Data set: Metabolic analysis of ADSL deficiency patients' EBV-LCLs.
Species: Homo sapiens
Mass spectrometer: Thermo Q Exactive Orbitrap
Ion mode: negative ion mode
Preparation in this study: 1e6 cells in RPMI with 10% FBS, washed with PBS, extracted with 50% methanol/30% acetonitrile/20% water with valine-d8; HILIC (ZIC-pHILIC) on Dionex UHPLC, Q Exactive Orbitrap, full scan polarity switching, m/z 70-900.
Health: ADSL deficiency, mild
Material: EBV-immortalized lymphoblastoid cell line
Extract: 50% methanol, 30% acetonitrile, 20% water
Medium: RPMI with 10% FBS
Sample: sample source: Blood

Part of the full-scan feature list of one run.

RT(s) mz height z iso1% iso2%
1388 84.009 9.0e5 - - -
1388 90.971 6.8e5 - - -
1392 144.975 6.8e5 - - -
1395 194.906 1.6e6 - - -
1395 116.929 1.4e6 - - -
1397 90.971 6.8e5 - - -
1401 84.009 9.3e5 - - -
1410 91.022 1.9e6 - - -
1411 94.981 4.8e6 - - -
1413 121.030 8.3e5 - - -
1424 172.958 1.5e6 - - -
1428 94.981 4.9e6 - - -
1428 84.009 9.4e5 - - -
1432 121.030 7.6e5 - - -
1440 121.030 8.4e5 - - -
1446 138.020 8.9e5 - - -
1446 144.975 6.6e5 - - -
1449 87.045 1.2e6 - - -
1451 121.030 8.3e5 - - -
1453 172.958 1.5e6 - - -
1454 105.936 8.1e5 - - -
1457 138.020 8.6e5 - - -
1458 91.022 1.8e6 - - -
1458 121.030 7.8e5 - - -
1465 94.981 5.1e6 - - -
1465 121.030 8.1e5 - - -
1468 94.981 4.7e6 - - -
1480 84.009 7.3e5 - - -
1484 94.981 5.0e6 - - -
1486 194.906 1.1e6 - - -
1486 121.030 8.0e5 - - -
1490 116.929 1.1e6 - - -
1493 121.030 7.8e5 - - -
